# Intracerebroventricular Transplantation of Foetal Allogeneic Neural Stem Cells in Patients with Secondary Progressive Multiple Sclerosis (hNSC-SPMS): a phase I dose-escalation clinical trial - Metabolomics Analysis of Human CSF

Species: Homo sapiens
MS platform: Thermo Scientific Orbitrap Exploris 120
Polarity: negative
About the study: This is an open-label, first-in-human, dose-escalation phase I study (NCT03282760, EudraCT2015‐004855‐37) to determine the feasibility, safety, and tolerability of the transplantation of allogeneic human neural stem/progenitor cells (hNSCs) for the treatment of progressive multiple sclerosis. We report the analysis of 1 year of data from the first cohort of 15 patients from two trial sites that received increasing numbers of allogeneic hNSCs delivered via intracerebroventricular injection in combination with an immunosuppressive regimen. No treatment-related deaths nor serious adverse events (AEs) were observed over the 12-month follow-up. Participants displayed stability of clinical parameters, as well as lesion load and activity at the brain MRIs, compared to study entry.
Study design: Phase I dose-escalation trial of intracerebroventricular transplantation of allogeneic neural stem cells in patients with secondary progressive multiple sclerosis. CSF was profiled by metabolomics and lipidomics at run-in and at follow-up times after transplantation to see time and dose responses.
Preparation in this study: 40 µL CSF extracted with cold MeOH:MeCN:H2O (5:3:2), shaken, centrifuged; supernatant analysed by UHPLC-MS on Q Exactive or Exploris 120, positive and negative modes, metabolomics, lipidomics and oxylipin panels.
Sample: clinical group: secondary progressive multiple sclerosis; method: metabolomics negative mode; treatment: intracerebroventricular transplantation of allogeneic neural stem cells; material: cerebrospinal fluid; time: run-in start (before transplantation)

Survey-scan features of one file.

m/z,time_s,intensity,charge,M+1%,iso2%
320.1902,114,1.9e5,-,-,-
259.0826,114,7.3e4,-,-,-
375.2753,114,7.0e4,-,-,-
508.1219,114,6.4e4,-,-,-
587.3073,114,1.5e5,-,-,-
162.0197,114,1.5e5,-,-,-
281.0882,114,1.5e5,-,-,-
338.0602,114,1.2e5,-,-,-
209.1547,114,1.0e5,-,-,-
209.0043,114,7.0e4,-,-,-
207.1058,115,8.5e5,-,-,-
461.1161,115,6.2e5,-,-,-
243.1602,115,3.5e5,-,-,-
199.1340,115,2.6e5,-,-,-
218.0823,115,2.5e5,-,-,-
136.0166,115,1.9e5,-,-,-
119.9470,115,1.4e5,-,-,-
236.0928,115,8.3e4,-,-,-
222.0666,115,8.3e4,-,-,-
112.9856,115,8.4e5,-,-,-
135.0452,115,3.3e5,-,-,-
102.9568,115,1.9e5,-,-,-
194.9058,115,1.7e5,-,-,-
116.9725,115,1.4e5,-,-,-
143.0714,115,1.1e5,-,-,-
341.1792,115,9.7e4,-,-,-
317.1606,115,8.3e4,-,-,-
259.1189,115,7.0e4,-,-,-
301.0057,115,9.0e5,-,-,-
182.9886,115,3.5e5,-,-,-
288.0438,115,2.4e5,-,-,-
289.0412,115,2.0e5,-,-,-
94.9251,115,1.2e5,-,-,-
298.0466,115,1.1e5,-,-,-
290.1973,115,1.0e5,-,-,-
305.1607,115,9.8e4,-,-,-
267.1239,115,8.1e4,-,-,-
375.0414,115,7.4e4,-,-,-
279.0126,115,1.1e6,-,-,-
301.0600,115,7.2e5,-,-,-
373.0452,115,2.3e5,-,-,-
463.1126,115,1.5e5,-,-,-
375.0244,115,1.3e5,-,-,-
201.9062,115,6.3e4,-,-,-
167.0202,116,1.1e5,-,-,-
656.1604,116,8.8e4,-,-,-
523.1343,116,7.0e4,-,-,-
150.0092,116,1.3e6,-,-,-
353.0136,116,5.2e5,-,-,-
212.0459,116,4.8e5,-,-,-
91.0220,116,4.5e5,-,-,-
309.1381,116,3.5e5,-,-,-
235.1191,116,2.7e5,-,-,-
355.0107,116,2.3e5,-,-,-
74.9908,116,2.0e5,-,-,-
380.0325,116,1.2e5,-,-,-
361.0625,116,9.7e4,-,-,-
360.0649,116,8.5e4,-,-,-
208.9843,116,6.3e4,-,-,-
262.0979,116,8.9e5,-,-,-
114.9341,116,2.8e5,-,-,-
177.0407,116,1.9e5,-,-,-
156.9909,116,1.8e5,-,-,-
193.0870,116,1.6e5,-,-,-
309.1532,116,1.3e5,-,-,-
255.1602,116,1.2e5,-,-,-
251.1289,116,1.2e5,-,-,-
317.0371,116,1.1e5,-,-,-
371.0839,116,9.3e4,-,-,-
805.1946,116,8.7e4,-,-,-
377.0039,116,7.5e4,-,-,-
147.0187,116,6.7e4,-,-,-
282.9950,116,6.4e4,-,-,-
118.9328,116,6.4e4,-,-,-
237.0621,117,3.8e5,-,-,-
329.1971,117,2.6e5,-,-,-
167.8365,117,2.4e5,-,-,-
365.1402,117,2.0e5,-,-,-
313.1144,117,1.9e5,-,-,-
375.1660,117,1.9e5,-,-,-
155.0018,117,1.9e5,-,-,-
345.0498,117,1.9e5,-,-,-
467.1232,117,1.9e5,-,-,-
171.1391,117,1.1e5,-,-,-
117.0195,117,9.0e4,-,-,-
111.0452,117,8.9e4,-,-,-
315.1450,117,8.4e4,-,-,-
273.0751,117,8.0e4,-,-,-
305.0315,117,1.4e6,-,-,-
291.0158,117,8.6e5,-,-,-
300.0257,117,8.1e5,1,9,-
301.0058,117,7.1e5,-,-,-
181.0358,117,6.4e5,-,-,-
226.0072,117,5.7e5,-,-,-
227.0219,117,4.0e5,-,-,-
144.0455,117,3.5e5,-,-,-
601.3229,117,3.5e5,-,-,-
278.0151,117,3.3e5,-,-,-
227.0412,117,3.2e5,-,-,-
521.1372,117,2.6e5,-,-,-
306.0309,117,2.4e5,-,-,-
253.0933,117,2.0e5,-,-,-
259.0827,117,1.7e5,-,-,-
169.0870,117,1.5e5,-,-,-
593.1223,117,1.5e5,1,36,-
302.0052,117,1.4e5,-,-,-
281.0096,117,1.2e5,-,-,-
303.0027,117,1.2e5,-,-,-
271.1551,117,1.2e5,-,-,-
238.1018,117,1.2e5,-,-,-
335.0212,117,1.2e5,-,-,-
74.9900,117,1.1e5,-,-,-
418.3255,117,1.0e5,-,-,-
171.8318,117,9.8e4,-,-,-
304.0347,117,8.1e4,-,-,-
145.0497,117,7.5e4,-,-,-
127.0013,117,1.3e6,-,-,-
358.9934,117,9.3e4,-,-,-
222.1211,117,7.2e5,-,-,-
143.1078,117,6.3e5,-,-,-
359.0655,117,4.8e5,-,-,-
201.1496,117,1.6e5,-,-,-
238.0979,117,1.4e5,-,-,-
177.0922,117,6.4e4,-,-,-
237.0984,118,9.5e5,-,-,-
283.1039,118,3.1e5,-,-,-
366.2212,118,2.9e5,-,-,-
182.9886,118,1.7e5,-,-,-
207.1058,118,9.5e5,1,10,-
155.0714,118,1.4e5,-,-,-
301.0601,118,1.4e6,-,-,-
421.2232,118,3.8e5,-,-,-
393.1716,118,3.2e5,-,-,-
256.1918,118,2.2e5,-,-,-
235.0647,118,1.7e5,-,-,-
407.2077,118,1.4e5,-,-,-
295.0859,118,1.3e5,-,-,-
212.1293,118,1.2e5,-,-,-
451.0866,118,8.8e4,-,-,-
279.1636,118,9.5e5,1,12,-
161.1003,118,9.2e5,-,-,-
299.0264,118,9.2e5,-,-,-
138.0197,118,6.3e5,-,-,-
297.1196,118,4.8e5,1,13,-
226.9869,118,3.2e5,-,-,-
167.8366,118,2.8e5,-,-,-
379.1560,118,2.8e5,-,-,-
226.0654,118,2.5e5,-,-,-
91.0220,118,2.5e5,-,-,-
369.1272,118,2.3e5,-,-,-
103.9567,118,2.1e5,-,-,-
411.0938,118,9.8e4,-,-,-
239.0953,118,8.5e4,-,-,-
329.1757,118,7.4e4,-,-,-
208.1056,118,7.0e4,-,-,-
158.9105,118,6.9e4,-,-,-
89.0244,119,5.4e5,-,-,-
310.7333,119,1.9e5,-,-,-
329.2334,119,1.9e5,-,-,-
261.0804,119,8.4e4,-,-,-
297.2070,119,8.0e4,-,-,-
305.2156,119,9.5e5,1,20,-
147.9465,119,4.9e5,-,-,-
168.0302,119,3.9e5,-,-,-
445.0848,119,1.1e5,-,-,-
105.9549,119,8.8e4,-,-,-
162.1000,119,6.3e4,-,-,-
123.9021,119,6.5e5,-,-,-
180.9567,119,4.7e5,-,-,-
253.0753,119,1.7e5,-,-,-
216.8303,119,1.5e5,-,-,-
277.1806,119,1.1e5,-,-,-
156.0667,119,6.4e4,-,-,-
214.8329,119,3.5e5,-,-,-
312.7311,119,3.3e5,-,-,-
329.2882,119,3.1e5,-,-,-
149.9447,119,2.5e5,-,-,-
129.0921,119,1.8e5,-,-,-
332.1740,119,1.4e5,-,-,-
307.1550,119,8.6e4,-,-,-
222.1248,120,1.3e6,-,-,-
212.8347,120,3.8e5,-,-,-
407.1874,120,3.2e5,-,-,-
383.1428,120,2.0e5,-,-,-
443.0657,120,1.8e5,-,-,-
236.8791,120,1.5e5,-,-,-
223.0202,120,1.0e5,-,-,-
171.8316,120,1.0e5,-,-,-
337.1845,120,1.0e5,-,-,-
283.1547,120,7.1e4,-,-,-
149.0608,120,1.4e6,1,10,-
397.2265,120,1.2e6,-,-,-
225.7958,120,1.1e6,-,-,-
150.0019,120,5.2e5,-,-,-
421.2264,120,4.2e5,-,-,-
257.1758,120,4.2e5,1,15,-
237.0441,120,1.3e5,-,-,-
227.2017,120,9.4e4,-,-,-
253.1446,120,7.0e4,-,-,-
269.1395,120,6.3e4,-,-,-
199.1340,120,7.6e5,1,12,-
441.2528,120,5.4e5,-,-,-
323.1900,120,3.4e5,-,-,-
314.7289,120,3.0e5,-,-,-
125.9003,120,2.8e5,-,-,-
227.7936,120,2.6e5,-,-,-
238.8774,120,1.4e5,-,-,-
228.9905,120,7.9e4,-,-,-
146.0346,120,7.5e4,-,-,-
114.9363,120,7.4e4,-,-,-
189.8376,120,6.9e4,-,-,-
353.0136,121,1.3e6,-,-,-
318.0361,121,6.0e5,-,-,-
178.0768,121,5.2e5,-,-,-
319.0339,121,4.4e5,-,-,-
261.0984,121,4.2e5,-,-,-
179.0741,121,3.7e5,-,-,-
485.2792,121,3.4e5,-,-,-
379.0549,121,3.0e5,-,-,-
380.0325,121,2.6e5,-,-,-
321.1196,121,2.5e5,-,-,-
415.2339,121,1.7e5,-,-,-
655.1591,121,1.1e5,-,-,-
316.7267,121,1.0e5,-,-,-
269.1758,121,9.9e4,-,-,-
179.0714,121,9.7e4,-,-,-
355.0106,121,6.0e5,-,-,-
275.1140,121,5.6e5,-,-,-
354.0127,121,2.6e5,-,-,-
365.0393,121,1.8e5,-,-,-
389.1815,121,1.2e5,-,-,-
162.1037,121,9.8e4,-,-,-
573.3298,121,9.4e4,-,-,-
431.0317,121,9.0e4,-,-,-
367.0293,121,6.6e4,-,-,-
301.0057,121,1.3e6,-,-,-
302.0050,121,2.6e5,-,-,-
403.1968,121,2.6e5,-,-,-
313.0421,121,2.1e5,-,-,-
241.1081,121,1.5e5,-,-,-
211.1339,121,1.4e5,-,-,-
479.1179,121,8.9e4,-,-,-
365.1947,121,8.7e4,-,-,-
282.9948,121,8.1e4,-,-,-
368.2189,121,6.9e4,-,-,-
115.0037,121,6.7e4,-,-,-
179.9858,121,9.8e5,-,-,-
318.2286,121,7.2e5,1,18,-
708.3488,121,5.4e5,3,96,-
226.1812,121,5.2e5,-,-,-
272.1868,121,4.0e5,-,-,-
181.9828,121,2.9e5,-,-,-
291.1601,121,2.0e5,-,-,-
169.0870,121,1.9e5,-,-,-
445.2960,121,1.8e5,-,-,-
397.1584,121,1.8e5,-,-,-
421.2027,121,1.6e5,-,-,-
296.1810,121,1.4e5,-,-,-
358.9932,121,1.2e5,-,-,-
409.2361,121,1.0e5,-,-,-
303.1814,121,8.8e4,-,-,-
307.1946,122,5.8e5,1,16,-
237.0440,122,5.1e5,-,-,-
335.1173,122,4.3e5,-,-,-
152.0353,122,3.3e5,-,-,-
285.1708,122,2.5e5,-,-,-
311.1173,122,2.4e5,-,-,-
138.8601,122,1.2e5,-,-,-
497.1285,122,7.2e4,-,-,-
297.0652,122,7.1e4,-,-,-
337.2056,122,1.2e6,-,-,-
117.9287,122,5.2e5,-,-,-
300.0256,122,5.1e5,-,-,-
316.0745,122,4.3e5,-,-,-
259.1191,122,2.9e5,-,-,-
291.0312,122,2.0e5,-,-,-
641.0906,122,7.1e4,-,-,-
449.0434,122,6.7e4,-,-,-
270.2075,122,7.2e5,-,-,-
277.1445,122,5.4e5,-,-,-
302.0591,122,2.5e5,-,-,-
303.0571,122,2.1e5,-,-,-
167.0201,122,1.9e5,-,-,-
165.0557,122,9.7e4,-,-,-
214.1530,122,6.9e4,-,-,-
374.0440,122,7.2e5,1,9,13
375.0419,122,5.8e5,1,17,-
429.0293,122,2.1e5,-,-,-
391.0555,122,2.0e5,-,-,-
433.0120,122,1.3e5,-,-,-
138.9651,122,1.2e5,-,-,-
454.0514,122,1.1e5,-,-,-
433.2626,122,6.9e4,-,-,-
444.1973,122,6.5e4,-,-,-
417.2106,123,7.4e5,1,24,-
381.2317,123,7.3e5,-,-,-
180.9567,123,6.6e5,-,-,-
427.0324,123,4.5e5,-,-,-
353.2153,123,2.3e5,-,-,-
175.0764,123,1.9e5,-,-,-
136.8619,123,1.5e5,-,-,-
201.9061,123,1.3e5,-,-,-
122.9513,123,7.3e4,-,-,-
163.0765,123,1.1e6,1,8,-
367.2618,123,3.5e5,-,-,-
270.0785,123,3.4e5,-,-,-
256.2363,123,2.1e5,-,-,-
871.6910,123,2.0e5,-,-,-
390.2946,123,1.6e5,-,-,-
265.0933,123,1.5e5,-,-,-
243.1603,123,1.5e5,-,-,-
832.6066,123,1.2e5,-,-,-
226.8012,123,8.1e4,-,-,-
818.5905,123,7.7e4,-,-,-
275.1140,123,1.1e6,1,9,-
215.1653,123,8.3e5,-,-,-
227.1652,123,5.5e5,-,-,-
321.2106,123,4.7e5,-,-,-
429.1801,123,3.4e5,-,-,-
317.0726,123,3.0e5,-,-,-
283.0495,123,2.7e5,-,-,-
366.1678,123,2.4e5,-,-,-
869.6755,123,2.3e5,1,58,-
191.0714,123,1.6e5,-,-,-
363.2389,123,1.6e5,-,-,-
333.1017,123,1.4e5,-,-,-
276.1134,123,1.2e5,-,-,-
843.6596,123,1.1e5,-,-,-
167.1077,123,1.0e5,-,-,-
345.2282,123,7.9e4,-,-,-
293.1797,123,6.7e4,-,-,-
509.2609,123,6.4e4,-,-,-
255.0546,124,1.3e6,-,-,-
357.0138,124,6.0e5,1,31,-
469.2825,124,3.5e5,1,29,-
182.9549,124,3.2e5,-,-,-
335.1351,124,2.6e5,-,-,-
136.9669,124,2.4e5,-,-,-
171.8319,124,1.8e5,-,-,-
98.9068,124,1.6e5,-,-,-
241.2173,124,1.5e5,-,-,-
158.9092,124,1.4e5,-,-,-
447.0639,124,1.2e5,-,-,-
330.2917,124,7.7e4,-,-,-
840.5755,124,7.4e4,-,-,-
74.9901,124,6.8e4,-,-,-
242.1761,124,6.6e4,-,-,-
177.0557,124,2.8e5,-,-,-
306.0310,124,1.2e5,-,-,-
251.1139,124,9.5e4,-,-,-
129.9758,124,7.2e4,-,-,-
305.0314,124,8.4e5,-,-,-
352.0330,124,6.4e5,1,15,40
631.1226,124,6.0e5,-,-,-
245.8449,124,5.9e5,-,-,-
291.0159,124,5.3e5,-,-,-
489.2777,124,3.7e5,-,-,-
318.0538,124,2.8e5,-,-,-
271.8877,124,2.7e5,-,-,-
269.8894,124,2.4e5,-,-,-
429.0504,124,2.0e5,-,-,-
329.2333,124,1.7e5,-,-,-
525.2013,124,1.6e5,-,-,-
307.0284,124,1.3e5,-,-,-
383.0451,124,1.1e5,-,-,-
804.6121,124,1.0e5,-,-,-
397.0605,124,8.9e4,-,-,-
371.0660,124,8.9e4,-,-,-
164.9286,124,7.3e4,-,-,-
327.2178,124,6.9e4,-,-,-
401.3020,124,1.3e6,1,21,7
229.1809,124,7.8e5,-,-,-
247.8430,124,6.4e5,-,-,-
844.6072,124,5.6e5,-,-,-
156.9123,124,5.0e5,-,-,-
171.8318,124,2.8e5,-,-,-
249.8406,124,2.4e5,-,-,-
125.8991,124,2.3e5,-,-,-
387.2865,124,2.1e5,-,-,-
65.0145,124,2.1e5,-,-,-
820.6071,124,2.1e5,-,-,-
253.2172,124,1.9e5,-,-,-
305.1759,124,1.8e5,-,-,-
467.2322,124,1.5e5,-,-,-
281.2486,124,1.5e5,-,-,-
417.2679,124,1.1e5,-,-,-
745.1376,124,1.1e5,-,-,-
256.8463,124,1.1e5,-,-,-
893.1558,124,1.0e5,-,-,-
848.6294,124,9.9e4,-,-,-
870.6223,124,9.2e4,-,-,-
820.5624,124,9.1e4,-,-,-
855.6590,124,8.9e4,-,-,-
187.8395,124,8.3e4,-,-,-
523.1343,124,7.1e4,-,-,-
336.7759,124,6.8e4,-,-,-
449.3122,124,6.8e4,-,-,-
237.1496,125,1.1e6,1,16,-
305.0671,125,8.1e5,-,-,-
237.0440,125,5.8e5,-,-,-
